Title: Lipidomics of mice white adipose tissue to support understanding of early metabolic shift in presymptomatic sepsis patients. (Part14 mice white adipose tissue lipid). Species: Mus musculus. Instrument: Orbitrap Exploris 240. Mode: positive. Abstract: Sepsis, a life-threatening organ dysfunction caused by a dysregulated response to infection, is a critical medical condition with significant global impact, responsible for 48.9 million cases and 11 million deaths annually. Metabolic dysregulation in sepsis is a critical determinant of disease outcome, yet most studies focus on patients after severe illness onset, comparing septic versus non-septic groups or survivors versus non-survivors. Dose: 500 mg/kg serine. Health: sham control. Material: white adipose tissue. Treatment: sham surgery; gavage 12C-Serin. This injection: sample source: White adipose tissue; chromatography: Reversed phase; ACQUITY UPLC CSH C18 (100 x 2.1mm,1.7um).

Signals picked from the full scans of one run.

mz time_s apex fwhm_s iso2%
1304.058 824 1.2e6 3 -
950.323 824 1.0e6 3 -
978.354 824 7.9e5 3 -
1340.190 824 7.5e5 4 51
690.604 824 5.8e5 4 -
964.332 824 5.8e5 5 -
1175.284 824 4.6e5 4 -
1324.171 824 4.4e5 3 -
1338.187 824 4.2e5 3 -
731.600 824 3.8e5 11 -
718.598 824 3.2e5 3 -
611.629 824 2.1e5 6 -
1042.227 824 1.9e5 7 -
1325.172 825 7.0e5 4 -
1285.274 825 3.7e5 16 -
833.626 825 2.7e5 7 -
556.442 825 2.2e5 15 -
227.449 825 2.0e5 3 -
520.486 825 2.0e5 5 -
239.103 825 1.6e5 10 -
629.196 825 1.5e5 15 -
1330.077 825 7.9e5 3 -
908.278 825 5.7e5 7 91
930.223 825 4.8e5 4 61
785.570 825 3.6e5 7 -
1208.280 825 3.2e5 3 -
1140.253 825 3.2e5 3 -
716.640 825 3.2e5 3 -
1210.277 825 3.1e5 9 -
730.655 825 3.1e5 4 -
239.149 825 2.8e5 16 -
716.437 825 2.1e5 7 -
1207.297 825 1.9e5 7 -
538.539 825 1.8e5 7 -
372.101 825 1.6e5 8 -
1007.729 825 1.5e5 5 -
889.233 826 1.4e6 4 -
890.233 826 1.4e6 3 58
969.316 826 1.1e6 4 -
1132.274 826 9.1e5 3 -
769.596 826 8.5e5 5 -
705.502 826 7.3e5 4 -
653.571 826 6.7e5 3 -
945.201 826 5.3e5 3 97
1446.157 826 4.8e5 6 -
929.223 826 4.4e5 3 -
817.193 826 3.3e5 4 -
773.484 826 3.3e5 3 -
728.502 826 3.1e5 4 -
936.749 826 3.0e5 16 -
1023.220 826 3.0e5 3 -
639.647 826 2.5e5 3 -
572.437 826 2.4e5 10 -
283.175 826 2.4e5 15 -
1346.239 826 2.0e5 14 -
737.503 826 1.9e5 5 -
1401.302 826 1.8e5 9 -
621.546 827 2.0e6 4 -
764.639 827 1.5e6 5 16
694.634 827 1.1e6 3 20
711.511 827 7.1e5 4 -
820.702 827 4.5e5 6 -
806.687 827 4.4e5 5 -
828.672 827 4.2e5 6 -
818.195 827 3.7e5 3 -
368.425 827 3.5e5 16 -
734.516 827 3.2e5 3 -
496.421 827 2.7e5 5 -
1280.039 827 2.4e5 3 -
354.285 827 1.8e5 12 -
1058.255 827 1.3e6 5 -
1117.317 827 4.4e5 5 -
240.096 827 3.3e5 15 -
1305.974 827 2.0e5 5 -
274.274 827 1.9e5 7 -
552.609 827 1.5e5 5 -
1060.255 828 1.6e6 5 30
1114.317 828 7.0e5 3 -
1224.330 828 1.7e5 3 -
470.368 828 1.5e5 7 -
790.655 829 1.4e6 6 -
818.686 829 3.0e5 8 -
939.762 829 2.4e5 3 -
759.565 829 2.2e5 8 -
795.611 829 9.3e5 5 -
594.582 829 8.3e5 4 -
730.598 829 7.1e5 7 -
616.564 829 5.2e5 3 -
811.584 829 4.6e5 5 -
846.718 829 4.5e5 5 63
576.572 829 4.1e5 4 -
667.670 829 2.6e5 3 -
786.661 829 2.6e5 5 -
1427.226 829 2.5e5 3 101
424.363 829 1.9e5 8 -
752.564 829 1.9e5 7 -
740.554 829 1.8e5 5 -
1142.220 830 7.4e5 3 103
1372.162 830 3.3e5 3 -
749.511 830 2.6e5 3 -
620.598 830 2.5e5 3 -
473.377 830 2.0e5 6 -
760.463 830 1.8e5 6 -
1307.256 830 1.7e5 3 -
1043.227 830 1.6e5 5 -
1278.222 831 1.4e6 4 -
1242.175 831 1.3e6 8 -
728.581 831 1.0e6 3 -
1204.241 831 7.8e5 6 -
1218.255 831 7.6e5 5 -
1258.107 831 6.7e5 3 73
815.699 831 6.3e5 4 -
733.539 831 5.8e5 4 -
1257.107 831 4.3e5 3 -
1105.316 831 3.0e5 3 -
832.703 831 3.0e5 7 -
228.105 831 2.9e5 16 -
1039.250 831 2.5e5 3 -
1197.139 831 2.1e5 3 -
611.185 831 1.6e5 5 -
520.333 831 1.5e5 5 -
1264.206 831 1.5e6 5 -
578.587 831 4.3e5 4 -
341.305 831 3.8e5 3 -
950.802 831 3.7e5 4 -
1159.365 831 3.6e5 5 -
337.274 831 3.2e5 3 -
1158.363 831 2.4e5 4 -
776.233 831 1.9e5 7 -
220.935 831 1.6e5 9 -
1299.341 831 1.6e5 3 -
520.485 831 1.5e5 5 -
1445.383 832 8.6e5 3 89
706.635 832 8.0e5 4 -
1444.380 832 5.3e5 4 -
1269.260 832 4.4e5 5 55
1286.272 832 3.8e5 14 -
628.552 832 3.8e5 6 -
1324.322 832 3.7e5 6 -
651.676 832 3.0e5 3 -
1322.324 832 2.6e5 5 -
452.394 832 2.5e5 8 -
955.758 832 2.1e5 3 -
1327.316 832 1.8e5 3 -
751.525 832 1.8e5 5 -
1253.284 832 1.8e5 3 -
992.739 832 1.5e5 4 -
1082.255 833 1.8e6 3 90
692.619 833 9.6e5 3 -
1054.222 833 8.5e5 3 67
789.684 833 4.0e5 5 -
735.552 833 3.7e5 3 -
629.552 833 3.0e5 5 -
922.770 833 2.7e5 6 -
1340.335 833 2.6e5 5 -
756.636 833 2.5e5 5 -
701.526 833 2.0e5 4 -
297.083 833 1.8e5 6 -
628.377 833 1.5e5 5 -
698.255 833 1.8e6 4 52
1068.240 833 4.9e5 3 88
777.233 833 1.6e5 5 -
713.514 833 1.5e5 4 -
668.594 834 1.8e6 3 14
719.702 834 1.2e6 3 -
628.603 834 1.1e6 3 -
1332.224 834 2.9e5 4 -
295.957 834 2.2e5 14 -
666.566 835 1.1e6 7 -
1287.271 835 4.3e5 12 -
620.598 835 1.7e6 4 -
764.574 835 1.1e6 59 -
642.580 835 7.8e5 3 -
610.625 835 7.0e5 6 -
468.389 835 5.1e5 6 -
1172.307 836 1.9e6 3 -
1078.285 836 1.9e6 4 -
1247.356 836 1.8e6 3 -
299.062 836 1.5e6 5 -
359.028 836 1.4e6 4 -
1185.313 836 1.3e6 5 -
355.070 836 1.3e6 7 -
1311.196 836 1.0e6 3 100
1206.323 836 9.3e5 3 -
268.978 836 9.0e5 3 -
305.341 836 8.2e5 3 -
1367.258 836 8.1e5 5 -
1117.327 836 8.0e5 5 -
285.010 836 8.0e5 3 -
305.591 836 7.7e5 3 -
305.091 836 7.3e5 3 -
227.449 836 7.3e5 4 -
1310.198 836 7.1e5 5 -
223.064 836 6.5e5 6 -
1104.320 836 6.1e5 5 -
1447.255 836 6.0e5 7 -
1369.259 836 5.5e5 6 -
892.541 836 5.4e5 3 -
356.070 836 5.2e5 4 -
305.331 836 4.9e5 3 -
361.366 836 4.2e5 11 -
751.562 836 3.9e5 12 -
305.082 836 3.8e5 3 -
1116.242 837 1.9e6 3 -
1176.299 837 1.5e6 3 49
1386.289 837 1.2e6 6 -
438.379 837 6.5e5 5 -
224.128 837 4.3e5 29 -
692.582 837 1.0e6 9 -
1162.281 837 8.9e5 5 81
1141.209 837 8.0e5 3 -
685.203 837 4.7e5 7 -
1068.366 838 1.6e6 3 -
936.305 838 9.4e5 3 -
686.440 838 7.8e5 26 -
1368.262 838 6.3e5 8 -
638.656 838 6.1e5 34 -
1072.305 838 5.3e5 6 -
963.251 838 4.1e5 3 -
775.663 838 3.6e5 3 -
718.598 838 1.9e6 4 -
1069.367 838 1.9e6 3 55
1082.373 838 1.4e6 3 -
1297.232 838 1.1e6 3 -
1265.206 838 6.8e5 2 -
1081.363 838 6.5e5 3 -
998.289 838 6.3e5 4 -
1279.225 838 5.3e5 3 85
760.646 838 5.2e5 4 -
1000.287 838 4.8e5 4 -
965.252 838 4.7e5 3 -
702.413 838 3.1e5 13 -
283.175 838 2.8e5 9 -
368.425 838 2.8e5 12 -
818.226 839 1.8e6 3 -
1112.340 839 1.6e6 3 108
819.226 839 1.5e6 3 36
1386.193 839 1.4e6 11 -
750.559 839 7.2e5 35 -
982.293 839 5.1e5 3 99
1285.271 839 4.5e5 8 -
1370.266 839 4.1e5 3 -
1392.187 839 3.8e5 5 -
1284.274 839 3.3e5 14 -
1139.254 839 2.9e5 3 -
1448.256 839 2.5e5 3 -
558.422 839 2.2e5 12 -
1389.192 840 1.4e6 12 -
1324.322 840 9.4e5 12 -
1326.320 840 4.4e5 14 -
556.442 840 2.4e5 12 -
226.952 840 2.0e5 11 -
685.436 840 1.2e6 24 -
633.506 840 3.9e5 7 -
1073.307 840 3.8e5 6 -
684.613 840 3.3e5 8 -
966.317 840 2.6e5 7 -
777.234 840 1.8e5 5 -
1159.363 840 1.5e5 3 -
1117.336 841 8.5e5 8 46
701.409 841 6.5e5 12 -
626.572 841 4.5e5 3 -
631.527 841 4.1e5 3 -
704.582 841 3.1e5 3 -
668.619 841 2.7e5 7 -
967.318 841 2.6e5 4 -
424.363 841 2.6e5 12 -
1217.237 841 2.6e5 3 -
569.433 841 2.1e5 10 -
476.307 841 2.0e5 10 -
1218.256 842 1.7e6 5 108
1204.239 842 1.6e6 5 102
1140.734 842 1.2e6 3 33
1103.319 842 8.8e5 5 55
1080.235 842 6.0e5 4 73
1199.137 842 5.6e5 3 54
1067.644 842 4.6e5 3 29
1197.139 842 3.6e5 5 -
1203.225 842 2.6e5 4 -
1040.253 842 2.6e5 3 -
1136.346 842 2.4e5 4 -
950.200 842 1.9e5 3 -
949.200 842 1.7e5 3 -
1102.318 842 7.5e5 5 -
1208.295 842 6.2e5 4 -
1095.217 842 5.7e5 5 93
1079.235 842 3.4e5 3 -
1162.184 842 2.9e5 5 -
759.226 842 2.6e5 12 -
848.515 842 2.4e5 12 -
1039.251 842 2.3e5 3 -
831.695 842 2.2e5 5 -
659.522 843 1.8e6 7 9
593.598 843 1.5e6 4 -
666.688 843 1.3e6 5 14
675.496 843 1.0e6 6 -
696.615 843 8.6e5 6 -
730.597 843 5.4e5 4 -
1159.183 843 3.4e5 3 -
615.580 843 3.2e5 4 -
649.481 843 2.5e5 8 -
670.598 843 2.0e5 9 -
652.672 843 2.0e5 5 -
634.510 843 1.6e5 6 -
710.629 844 1.4e6 5 11
628.551 844 8.7e5 10 -
966.226 844 7.1e5 3 97
652.588 844 4.5e5 3 -
1476.244 844 1.7e5 9 -
657.543 844 2.5e5 5 -
1282.377 844 2.4e5 3 -
677.500 845 2.2e5 5 -
616.463 846 1.7e5 11 -
950.802 846 1.7e5 10 -
900.729 846 1.6e5 3 -
1158.287 846 1.2e6 3 104
1191.315 846 9.7e5 5 67
1137.171 846 3.7e5 4 83
1250.226 846 3.4e5 5 -
1141.211 846 2.9e5 4 -
1156.184 846 2.9e5 3 -
1157.269 846 2.4e5 3 -
1100.216 846 2.2e5 3 -
496.421 846 2.1e5 9 -
778.915 846 2.0e5 5 -
860.734 846 2.0e5 6 -
804.670 846 1.9e5 7 -
1155.182 846 1.8e5 4 -
565.354 846 1.8e5 8 -
1307.290 846 1.6e5 4 -
781.580 846 1.6e5 5 -
1207.299 847 1.8e6 3 77
1144.273 847 1.4e6 3 96
1206.300 847 1.4e6 3 -
1190.313 847 7.7e5 5 -
1262.356 847 5.3e5 3 -
984.253 847 3.8e5 2 -
982.253 847 3.4e5 4 -
1308.295 847 3.4e5 5 -
528.411 847 2.0e5 12 -
514.395 847 1.7e5 11 -
720.536 847 1.7e5 11 -
587.548 847 1.6e5 7 -
1025.341 848 5.3e5 3 -
1024.340 848 5.0e5 3 -
1053.373 848 3.3e5 3 -
1357.255 848 3.2e5 6 -
1355.255 848 3.0e5 7 -
1052.372 848 3.0e5 3 -
745.595 848 2.6e5 5 -
832.700 848 2.0e5 8 -
964.783 848 1.8e5 9 -
1311.299 848 1.6e5 5 -
278.893 848 1.6e5 11 -
1101.304 848 1.6e5 9 -
740.639 848 3.1e5 5 -
432.280 848 2.8e5 12 -
512.415 848 2.8e5 13 -
1233.369 848 2.3e5 3 -
809.627 848 2.1e5 6 -
686.203 848 1.7e5 9 -
936.567 848 1.7e5 9 -
927.746 849 3.3e5 4 -
835.642 849 3.0e5 3 -
549.507 849 2.4e5 12 -
1418.277 849 2.3e5 11 -
1160.183 849 1.8e5 3 -
1420.274 849 1.7e5 7 -
721.608 849 1.6e5 3 -
720.874 849 1.6e5 7 -
1224.300 850 1.1e6 3 -
1206.234 850 1.0e6 3 -
1322.318 850 8.5e5 5 -
770.257 850 4.5e5 3 -
1272.256 850 4.3e5 4 -
1310.298 850 2.7e5 5 -
830.687 850 2.5e5 6 -
694.598 850 1.8e5 3 -
239.103 850 1.6e5 9 -
722.528 850 1.7e6 59 -
888.303 850 8.7e5 3 89
766.655 850 4.8e5 6 -
1140.732 852 1.7e6 4 36
758.259 852 9.4e5 4 -
1332.226 852 7.2e5 9 -
1388.290 852 5.1e5 5 -
614.485 852 4.6e5 6 -
484.384 852 3.8e5 10 -
776.673 852 3.2e5 3 -
1267.344 852 3.1e5 8 -
1296.202 852 2.0e6 3 -
1317.294 852 1.9e6 3 49
1335.392 852 1.8e6 4 -
1294.565 852 1.8e6 3 -
1296.524 852 1.7e6 3 -
1294.164 852 1.5e6 3 -
203.086 852 1.5e6 4 -
1280.362 852 1.3e6 7 81
1315.295 852 1.3e6 3 -
1067.643 852 1.1e6 3 -
